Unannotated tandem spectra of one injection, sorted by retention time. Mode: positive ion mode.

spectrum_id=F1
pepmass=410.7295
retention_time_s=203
# mass/charge,Height %
409.148,100.0
89.059,46.3
133.084,40.6
103.035,24.4
168.056,21.6
409.083,21.6
102.067,21.3
166.091,21.3
177.112,18.7
195.090,15.2
117.094,14.3
409.187,14.3
210.114,13.0
358.199,13.0
393.207,12.7
232.131,12.1
144.075,11.7
155.099,11.7

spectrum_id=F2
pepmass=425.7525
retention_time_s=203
# mass/charge,Height %
89.058,100.0
133.085,81.4
417.238,62.7
166.090,45.3
177.110,41.0
232.129,37.8
188.103,36.9
144.076,36.1
417.737,34.7
210.115,31.2
406.250,21.0
254.142,18.4
243.154,15.2
221.136,14.5
406.752,9.3
155.099,9.2
199.123,8.1
284.139,8.1

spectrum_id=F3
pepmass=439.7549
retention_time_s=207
# mass/charge,Height %
89.059,100.0
133.084,83.8
177.112,52.2
166.089,44.9
144.075,32.5
188.102,29.6
210.115,23.4
221.136,12.1
232.130,11.9
155.097,8.8
175.093,7.7
131.066,7.2
90.063,7.2
124.081,6.2
428.763,6.1
134.094,5.9
439.757,5.3
243.153,5.1

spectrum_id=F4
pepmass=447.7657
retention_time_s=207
# mass/charge,Height %
89.058,100.0
133.085,76.2
439.252,75.5
177.110,54.6
210.116,46.1
166.088,39.1
188.103,37.7
144.074,26.7
439.751,23.3
254.144,22.4
221.137,22.1
134.088,21.0
232.130,16.2
436.776,16.0
428.268,15.6
428.762,13.8
437.271,13.1
276.156,12.4

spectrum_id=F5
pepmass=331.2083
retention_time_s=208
# mass/charge,Height %
331.208,100.0
329.194,17.0
207.054,3.7
307.203,3.3
150.144,2.3
174.074,2.2
301.125,2.0
227.117,2.0
128.848,1.9
218.097,1.9
141.085,1.7
182.058,1.7
137.132,1.6
233.068,1.6
239.079,1.6
157.047,1.6
223.111,1.5
147.101,1.5

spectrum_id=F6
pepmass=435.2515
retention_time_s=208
# mass/charge,Height %
133.084,100.0
89.059,99.0
199.125,43.4
177.109,37.8
221.137,19.5
243.154,19.0
155.097,18.8
124.081,17.6
103.075,16.9
103.036,15.3
87.045,11.0
207.119,9.8
406.253,9.3
134.089,9.0
168.089,8.6
265.165,8.5
327.204,8.1
287.187,7.5

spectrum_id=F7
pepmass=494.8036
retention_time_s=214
# mass/charge,Height %
133.084,100.0
177.112,80.9
89.059,64.8
221.137,23.4
155.098,22.6
199.126,19.1
193.048,18.4
102.067,16.7
146.093,13.3
124.080,13.2
243.153,11.8
207.064,9.3
134.089,6.4
265.164,6.2
237.073,6.1
175.096,5.9
166.090,5.7
483.284,5.7

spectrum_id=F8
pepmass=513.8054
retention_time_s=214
# mass/charge,Height %
133.084,100.0
89.059,96.6
505.296,60.4
207.064,51.1
177.110,44.8
505.796,41.6
321.133,37.5
513.804,33.6
232.130,24.2
276.154,23.2
210.116,22.4
144.076,20.5
502.819,20.0
188.101,19.0
243.151,18.4
303.122,15.3
503.318,14.9
254.140,14.3

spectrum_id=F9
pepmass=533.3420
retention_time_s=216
# mass/charge,Height %
133.085,100.0
89.058,72.7
527.307,62.7
177.110,61.1
524.827,60.4
221.135,33.6
232.130,33.6
527.807,33.2
193.048,31.6
210.115,26.9
144.077,26.3
254.139,24.0
188.104,22.8
237.075,22.8
519.239,21.7
166.089,20.4
516.316,18.2
298.169,17.0

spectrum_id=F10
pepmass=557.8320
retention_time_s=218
# mass/charge,Height %
557.831,100.0
549.315,78.2
133.083,76.3
549.819,50.1
89.059,47.3
177.110,38.7
546.843,38.5
254.144,28.7
221.139,26.7
555.362,20.2
547.345,19.7
166.087,19.1
210.118,19.1
232.128,18.6
188.100,18.0
199.123,17.8
265.163,14.1
555.858,13.7

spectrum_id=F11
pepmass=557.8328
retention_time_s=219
# mass/charge,Height %
557.831,100.0
549.317,93.9
133.085,91.1
89.059,82.0
549.823,61.5
177.111,49.1
546.841,44.1
188.102,39.1
232.129,32.8
547.345,30.9
276.155,25.0
550.325,24.6
555.355,22.9
221.138,22.0
254.142,20.7
166.091,17.7
555.860,17.4
298.167,16.7

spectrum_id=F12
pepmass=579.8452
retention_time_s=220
# mass/charge,Height %
579.845,100.0
133.085,72.3
89.059,50.9
571.333,45.6
177.111,45.0
193.049,43.1
568.855,34.5
563.267,30.5
571.833,24.2
569.356,23.3
237.074,22.8
188.102,20.2
577.877,17.9
232.128,16.6
572.339,16.6
254.142,16.5
577.369,15.8
221.138,15.4

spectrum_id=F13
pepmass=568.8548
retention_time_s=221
# mass/charge,Height %
89.059,100.0
133.085,93.4
177.111,55.4
221.137,36.5
567.297,29.2
199.126,21.6
243.152,18.1
254.139,16.1
210.115,15.6
166.089,15.2
188.100,14.6
265.165,14.1
232.130,13.5
568.855,12.2
560.343,11.0
155.098,10.7
87.042,10.0
134.087,9.6

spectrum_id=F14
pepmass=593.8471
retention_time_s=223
# mass/charge,Height %
89.059,100.0
133.085,88.7
177.112,60.1
221.139,23.8
188.102,19.2
232.127,19.0
254.146,18.9
590.870,18.6
210.116,16.4
166.089,13.8
144.074,13.6
243.150,11.9
199.124,11.0
265.165,9.7
87.042,9.3
353.218,9.3
134.089,8.6
155.101,8.1

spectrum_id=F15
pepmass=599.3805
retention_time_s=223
# mass/charge,Height %
133.085,100.0
89.059,71.9
599.386,59.9
590.867,56.0
177.112,51.3
593.352,46.1
593.849,43.4
221.140,35.9
188.103,34.7
254.143,31.2
144.076,29.2
103.037,24.3
591.871,23.0
210.115,22.9
232.127,22.6
591.367,21.9
166.089,17.6
265.169,15.7

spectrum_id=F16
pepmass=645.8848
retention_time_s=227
# mass/charge,Height %
133.085,100.0
645.883,98.2
89.059,73.8
177.112,65.5
643.409,31.2
637.371,24.5
634.897,21.4
635.394,17.3
221.136,17.2
637.867,16.4
643.909,16.4
166.090,12.4
131.067,11.8
254.143,9.3
210.115,8.9
144.078,8.3
276.160,7.9
265.164,7.6

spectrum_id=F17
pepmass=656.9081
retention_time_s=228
# mass/charge,Height %
133.085,100.0
89.059,82.5
655.353,51.9
177.110,41.0
221.137,37.8
166.091,16.9
232.129,14.0
653.375,13.4
656.904,13.4
295.691,12.9
265.167,11.3
102.069,10.4
199.128,9.7
90.062,9.1
276.156,8.8
210.114,8.7
317.701,8.7
80.054,8.0

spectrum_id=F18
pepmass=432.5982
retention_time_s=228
# mass/charge,Height %
89.058,100.0
133.085,87.3
177.112,46.4
124.081,32.7
102.068,29.3
80.054,25.9
221.138,16.2
155.100,15.6
146.090,13.0
178.115,12.4
131.068,9.7
166.085,7.3
168.105,6.1
430.218,5.7
134.084,5.4
199.129,5.3
232.128,5.3
142.090,5.2

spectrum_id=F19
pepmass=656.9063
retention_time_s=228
# mass/charge,Height %
133.084,100.0
89.058,77.4
177.112,47.0
221.138,43.6
655.352,31.7
87.042,24.6
103.039,21.2
199.122,19.9
144.077,19.4
210.115,17.2
102.068,14.1
653.876,13.0
232.128,12.0
656.903,12.0
90.061,10.0
188.106,10.0
134.090,9.4
265.159,9.4

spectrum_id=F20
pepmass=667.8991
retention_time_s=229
# mass/charge,Height %
133.086,100.0
667.900,76.5
89.059,68.8
221.138,43.1
177.111,41.9
665.422,41.1
665.923,28.8
659.891,26.7
193.048,16.5
237.073,16.5
144.077,16.0
656.906,13.3
243.152,12.8
124.080,11.4
155.099,11.2
199.130,10.7
134.088,9.8
90.063,9.1

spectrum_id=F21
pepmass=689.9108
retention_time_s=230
# mass/charge,Height %
689.912,100.0
133.085,45.6
89.059,33.6
687.426,30.3
687.941,29.1
678.922,20.0
681.399,18.9
177.111,16.9
681.903,15.6
166.088,13.5
679.428,11.3
283.175,11.0
679.926,9.4
193.044,7.6
687.277,7.2
221.132,7.0
287.153,6.3
155.100,5.8

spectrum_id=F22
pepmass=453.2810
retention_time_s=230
# mass/charge,Height %
133.085,100.0
89.058,98.6
177.111,73.8
124.080,43.9
221.139,37.7
155.097,37.4
199.124,30.4
166.088,24.9
188.101,20.5
146.093,16.9
102.066,13.6
80.053,12.1
90.064,12.0
144.073,11.6
243.159,11.2
131.069,11.0
217.046,9.5
349.179,8.9

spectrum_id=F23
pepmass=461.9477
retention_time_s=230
# mass/charge,Height %
133.085,100.0
89.058,67.8
177.110,58.2
102.067,33.1
155.097,28.5
124.079,26.9
221.138,15.2
146.092,12.9
87.042,12.6
199.124,12.3
166.089,11.7
80.054,11.5
144.077,11.4
188.103,10.0
168.106,9.3
210.114,8.5
164.104,6.1
175.096,5.8

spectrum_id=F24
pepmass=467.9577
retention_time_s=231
# mass/charge,Height %
89.059,100.0
133.085,93.0
177.111,49.6
80.053,30.5
124.081,27.0
215.125,25.0
188.103,22.4
221.138,20.0
435.257,12.7
166.087,12.0
144.078,11.7
102.066,10.5
199.123,10.1
243.145,10.0
146.093,8.1
155.099,8.1
210.113,8.1
131.073,5.7

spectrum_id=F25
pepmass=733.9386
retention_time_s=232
# mass/charge,Height %
731.457,100.0
733.943,92.1
133.085,60.7
731.954,59.1
89.059,37.9
722.956,27.2
725.417,22.2
188.103,22.0
177.105,19.2
87.041,15.1
723.945,14.7
725.923,13.7
166.091,12.7
221.131,11.1
276.150,11.1
731.285,10.5
93.072,10.3
723.434,9.5

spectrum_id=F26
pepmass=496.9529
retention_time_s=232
# mass/charge,Height %
89.059,100.0
133.085,85.9
177.110,74.2
166.089,50.4
221.138,49.8
188.102,46.2
232.131,44.4
210.113,41.3
144.076,36.7
276.158,25.8
254.147,24.6
243.149,20.6
199.123,20.0
178.115,17.7
279.819,16.7
146.094,14.9
280.154,14.9
137.063,14.5

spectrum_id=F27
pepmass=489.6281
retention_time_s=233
# mass/charge,Height %
89.059,100.0
133.085,98.0
177.111,59.6
155.099,32.6
124.081,31.3
146.093,24.8
188.100,22.7
102.067,21.8
199.123,15.7
210.116,14.4
144.076,12.8
80.054,12.5
221.138,10.5
254.143,9.9
166.091,9.1
131.067,7.3
87.041,7.2
243.147,7.1

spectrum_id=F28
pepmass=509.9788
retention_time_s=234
# mass/charge,Height %
133.084,100.0
89.059,65.0
177.110,58.0
221.136,42.8
210.119,27.5
232.132,26.7
124.080,23.9
144.075,23.0
188.101,21.4
215.126,18.6
155.099,17.9
166.088,13.9
254.142,12.2
111.071,11.8
199.126,11.0
80.054,9.8
102.067,9.0
189.771,8.5

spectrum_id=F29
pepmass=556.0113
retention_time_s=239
# mass/charge,Height %
554.246,100.0
89.059,34.3
133.085,31.2
177.112,24.0
536.237,13.1
500.213,11.1
518.226,10.5
124.080,10.1
221.137,9.9
166.090,7.3
144.076,6.4
215.125,6.4
188.101,5.6
243.152,5.6
538.282,5.4
537.239,5.2
210.115,5.1
178.115,5.0

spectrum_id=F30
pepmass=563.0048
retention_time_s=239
# mass/charge,Height %
89.058,100.0
133.085,89.4
177.111,72.8
560.262,49.9
221.137,30.7
166.090,23.8
561.269,23.7
188.101,23.5
155.101,23.1
102.067,22.5
80.054,20.9
243.152,19.9
124.080,18.2
199.124,17.6
134.087,13.0
146.092,12.9
168.104,11.8
210.118,10.4

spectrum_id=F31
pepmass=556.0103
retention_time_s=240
# mass/charge,Height %
554.245,100.0
133.085,24.1
177.113,19.3
536.235,18.3
500.218,15.8
89.058,15.6
518.225,13.2
146.093,8.6
199.124,8.3
243.150,6.8
519.224,6.7
538.277,6.5
221.134,6.2
102.068,6.2
501.216,5.3
144.077,4.0
166.091,4.0
210.120,3.9

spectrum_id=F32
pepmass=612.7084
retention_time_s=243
# mass/charge,Height %
133.085,100.0
89.058,81.4
177.110,54.9
144.076,14.2
168.107,13.6
221.134,12.9
199.126,9.8
102.067,9.7
166.087,9.4
265.169,9.3
155.099,9.0
124.079,8.8
257.813,8.2
553.170,8.1
188.103,7.7
178.111,7.6
612.704,7.6
320.191,7.4

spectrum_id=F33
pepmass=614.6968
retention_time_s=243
# mass/charge,Height %
133.086,100.0
89.059,83.3
177.110,76.6
221.137,47.7
124.080,29.2
166.090,27.3
144.076,22.5
188.103,19.9
199.125,18.3
243.152,16.5
614.703,15.5
232.128,14.5
612.720,10.8
315.198,10.4
596.334,10.4
287.175,9.8
178.114,9.5
87.042,8.8

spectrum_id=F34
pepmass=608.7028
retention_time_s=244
# mass/charge,Height %
133.085,100.0
89.058,90.8
221.137,57.9
177.111,50.0
199.122,35.2
155.098,33.6
124.079,32.6
265.162,21.4
87.042,21.4
243.148,20.3
102.067,20.2
80.054,16.5
146.090,13.7
131.070,12.2
210.116,12.1
263.157,9.6
232.130,8.5
168.106,8.2

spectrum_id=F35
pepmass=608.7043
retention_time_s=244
# mass/charge,Height %
177.112,100.0
133.084,82.0
89.059,63.4
155.097,43.8
221.139,28.9
199.126,25.2
243.155,21.5
265.165,14.7
146.095,13.9
117.091,12.8
80.054,12.5
102.066,12.2
131.070,11.1
124.077,10.5
87.041,9.5
90.062,9.3
232.127,8.9
166.088,8.5

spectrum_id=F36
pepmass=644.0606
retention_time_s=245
# mass/charge,Height %
133.085,100.0
89.059,95.6
177.111,59.2
221.138,37.6
210.117,21.0
642.063,20.4
146.092,16.8
102.067,16.1
199.121,15.7
636.718,14.9
466.316,14.2
270.836,13.6
219.123,13.4
131.073,12.5
265.157,12.5
232.132,12.1
168.107,10.6
568.176,10.6

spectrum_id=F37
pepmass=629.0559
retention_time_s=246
# mass/charge,Height %
133.084,100.0
89.058,75.6
177.112,67.9
221.135,41.8
412.286,30.5
353.214,30.2
102.065,27.4
466.320,24.9
243.150,24.7
117.089,19.7
146.094,19.7
80.054,19.4
265.166,18.8
441.259,17.7
210.119,17.2
621.702,17.2
199.121,16.3
331.199,15.8

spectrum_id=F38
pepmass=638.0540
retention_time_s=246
# mass/charge,Height %
133.085,100.0
177.110,77.9
89.058,54.4
124.079,35.0
155.099,29.8
87.046,22.3
265.165,22.3
221.137,17.1
217.112,15.7
102.069,15.0
199.127,14.8
635.341,14.3
485.295,14.1
515.797,13.1
80.053,12.4
275.970,12.2
232.130,12.0
339.198,11.5

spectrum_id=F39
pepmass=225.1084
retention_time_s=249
# mass/charge,Height %
225.107,100.0
221.033,7.1
203.023,6.1
201.099,3.7
178.049,3.4
141.017,3.3
179.060,3.0
88.046,2.9
141.959,2.6
167.001,2.5
139.115,2.4
196.130,2.3
115.038,2.2
196.862,2.0
207.982,1.8

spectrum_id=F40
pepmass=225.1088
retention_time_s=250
# mass/charge,Height %
225.110,100.0
203.020,4.0
185.159,3.5
149.128,3.3
180.085,3.3
158.987,3.1
219.877,3.1
185.017,2.8
95.048,2.4
115.976,2.4
153.967,2.4
177.059,2.4
220.978,2.3
86.098,2.2
159.026,2.1
210.897,2.0

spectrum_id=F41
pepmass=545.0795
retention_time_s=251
# mass/charge,Height %
133.085,100.0
89.059,96.6
177.112,70.7
102.067,49.9
80.054,39.6
146.094,38.0
155.098,37.5
221.141,36.6
124.080,35.9
212.133,21.3
199.125,19.7
166.094,18.1
168.108,17.8
117.092,15.1
87.047,14.9
414.299,13.7
190.126,12.6
243.155,12.6

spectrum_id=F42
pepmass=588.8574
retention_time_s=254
# mass/charge,Height %
89.058,100.0
133.084,78.8
177.113,68.3
102.067,44.6
131.068,34.5
146.093,33.5
199.128,33.2
144.076,32.0
265.169,28.9
210.114,26.8
155.097,22.5
586.388,21.9
87.042,21.5
117.085,18.5
124.081,16.0
221.135,15.7
452.866,15.7
438.244,15.1

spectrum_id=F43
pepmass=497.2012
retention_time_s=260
# mass/charge,Height %
464.284,100.0
497.196,22.0
126.021,21.8
201.161,16.2
465.285,11.2
208.062,8.7
339.269,7.8
215.180,7.5
147.115,6.5
187.147,5.2
175.147,5.2
482.279,5.0
161.130,4.9
437.173,4.8
482.308,4.7
243.187,4.2
155.110,3.9
175.110,3.8

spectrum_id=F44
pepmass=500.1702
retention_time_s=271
# mass/charge,Height %
207.064,100.0
340.106,93.9
377.090,46.7
303.121,34.0
235.044,23.3
321.133,20.4
359.081,16.0
159.043,13.8
283.072,13.0
269.029,10.2
208.069,10.0
341.112,9.6
395.103,9.4
333.101,8.4
304.125,8.3
275.127,8.1
378.093,8.1
292.078,7.6

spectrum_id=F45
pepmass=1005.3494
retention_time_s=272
# mass/charge,Height %
685.225,100.0
365.096,93.0
686.225,37.2
343.113,34.7
366.101,22.2
229.048,16.8
687.228,10.0
679.209,8.9
681.213,6.1
680.211,5.8
377.089,5.3
344.117,5.0
688.237,3.6

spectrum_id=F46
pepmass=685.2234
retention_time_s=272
# mass/charge,Height %
365.095,100.0
343.113,44.3
229.046,27.1
367.175,21.3
682.388,13.1
368.185,11.7
369.183,11.3
385.085,11.0
344.112,9.7
377.087,9.4
685.227,8.6
399.092,8.3
378.096,8.2
133.084,7.9
307.150,7.8
666.212,7.3
429.124,7.2
366.096,6.9

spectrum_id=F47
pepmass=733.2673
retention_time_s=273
# mass/charge,Height %
733.268,100.0
221.132,7.5
385.091,6.5
215.027,6.0
377.091,5.6
386.105,5.2
640.395,5.2
194.053,5.0
415.266,4.8
411.234,4.6
207.076,4.4
346.184,4.1
571.765,4.1
210.118,3.9
396.684,3.7
133.082,3.6
361.092,3.6
190.115,3.5

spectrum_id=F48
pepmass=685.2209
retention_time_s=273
# mass/charge,Height %
365.098,100.0
343.112,59.8
367.173,31.5
133.088,17.5
210.118,16.1
366.095,15.8
199.123,15.2
368.174,14.5
229.044,12.3
381.088,10.8
307.146,10.1
190.119,9.8
265.162,9.8
146.093,9.3
365.059,9.3
377.097,8.9
683.401,8.9
541.845,8.6

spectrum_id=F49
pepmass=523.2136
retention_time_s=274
# mass/charge,Height %
523.218,100.0
403.180,27.5
109.100,18.8
133.084,17.6
202.129,16.6
89.059,13.7
119.085,13.1
155.099,13.1
478.166,12.8
377.093,12.1
404.175,12.1
333.223,11.8
471.811,11.5
87.044,11.2
250.158,10.2
126.038,9.9
329.113,9.9
124.085,9.6

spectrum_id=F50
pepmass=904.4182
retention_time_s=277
# mass/charge,Height %
385.090,100.0
904.422,72.0
237.074,32.3
429.113,23.0
341.061,18.2
193.045,14.3
309.189,13.5
133.089,12.4
421.515,11.9
569.365,11.6
517.164,11.1
215.027,10.8
89.059,10.3
685.165,10.1
430.125,9.8
630.855,9.8
749.054,9.5
281.178,9.0

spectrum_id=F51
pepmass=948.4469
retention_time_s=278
# mass/charge,Height %
948.446,100.0
385.084,66.8
89.058,29.6
429.111,28.1
177.106,27.1
430.123,27.1
931.440,27.1
237.072,23.1
945.300,22.6
193.049,21.1
223.097,20.6
929.860,20.1
188.098,19.6
895.174,18.1
939.145,18.1
269.047,17.6
685.048,17.6
359.077,17.1

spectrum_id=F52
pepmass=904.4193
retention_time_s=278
# mass/charge,Height %
385.087,100.0
386.100,42.7
904.423,36.3
89.059,24.7
193.050,19.3
572.793,17.3
785.265,16.3
359.083,12.2
575.168,12.2
353.223,11.9
429.111,11.9
902.549,11.5
157.065,11.2
535.289,11.2
393.321,10.8
602.124,10.8
711.291,10.8
787.297,10.8

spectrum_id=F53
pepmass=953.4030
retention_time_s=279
# mass/charge,Height %
953.398,100.0
949.456,16.8
385.090,14.6
387.104,12.3
733.334,9.9
141.093,9.6
837.827,9.1
467.283,8.4
951.314,8.4
559.096,8.1
894.728,7.9
343.110,7.7
848.475,7.7
379.173,7.4
504.284,7.4
475.142,7.2
903.535,7.2
935.545,7.2

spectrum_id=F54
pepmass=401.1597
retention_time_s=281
# mass/charge,Height %
401.157,100.0
229.044,17.6
399.207,7.7
393.977,7.0
365.101,6.0
269.030,5.9
377.091,5.3
359.678,5.2
89.062,5.0
282.117,5.0
395.099,4.7
299.185,4.5
301.086,4.5
287.041,4.3
180.077,4.2
363.034,4.2
122.033,4.0
341.208,4.0

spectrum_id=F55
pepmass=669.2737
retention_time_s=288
# mass/charge,Height %
669.277,100.0
146.094,64.7
133.084,47.5
89.058,46.8
177.108,30.3
609.262,28.1
155.099,24.0
149.099,18.3
199.129,18.3
227.135,15.4
287.164,15.2
190.122,13.8
221.137,13.8
102.063,13.6
124.078,13.1
117.095,12.7
549.218,12.4
199.097,11.8

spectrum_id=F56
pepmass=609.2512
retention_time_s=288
# mass/charge,Height %
609.255,100.0
133.086,40.9
177.112,35.2
102.066,33.0
607.398,31.7
89.060,24.4
489.209,24.4
549.232,23.2
146.092,21.6
113.060,17.5
432.282,16.5
232.127,16.2
189.039,15.6
550.241,15.6
159.117,15.2
119.084,14.9
291.190,14.9
355.259,14.6

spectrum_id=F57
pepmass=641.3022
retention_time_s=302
# mass/charge,Height %
343.132,100.0
344.137,26.3
345.136,17.2
323.181,12.8
639.315,11.9
641.309,11.9
193.052,10.9
624.383,10.5
594.030,10.2
339.197,9.8
361.142,9.5
489.217,9.5
341.156,9.3
455.165,9.3
133.087,9.1
313.276,8.6
536.619,8.6
337.180,7.9

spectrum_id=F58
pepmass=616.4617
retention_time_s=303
# mass/charge,Height %
267.939,100.0
243.935,89.1
383.332,86.1
613.310,80.0
246.921,78.2
321.149,73.3
599.437,70.3
247.931,69.7
117.089,65.5
287.948,64.8
393.967,63.6
616.466,60.0
212.914,58.2
245.937,58.2
477.987,55.2
288.928,50.9
331.953,47.3
241.943,42.4

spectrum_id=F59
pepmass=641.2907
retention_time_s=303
# mass/charge,Height %
343.128,100.0
641.283,24.3
89.058,20.3
344.134,14.4
345.130,12.5
361.147,10.8
117.090,8.9
343.091,8.7
177.120,8.5
359.139,7.6
124.083,7.2
102.065,6.8
427.331,6.8
210.116,6.6
393.216,6.5
167.114,6.3
287.112,6.3
462.261,6.3

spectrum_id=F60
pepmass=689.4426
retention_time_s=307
# mass/charge,Height %
373.273,100.0
391.278,65.2
355.262,62.8
337.260,32.1
392.289,20.1
356.263,18.8
213.166,12.0
374.279,12.0
185.133,10.6
247.169,10.4
319.251,9.9
121.097,9.3
169.095,8.1
480.274,8.1
386.729,7.9
365.152,7.5
105.034,7.3
199.144,7.3

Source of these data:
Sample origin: Homo sapiens
Instrument: maXis impact HD
This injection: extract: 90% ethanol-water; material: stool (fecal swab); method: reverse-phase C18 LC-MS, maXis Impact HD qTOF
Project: American Gut Phase 1 - Metabolomics
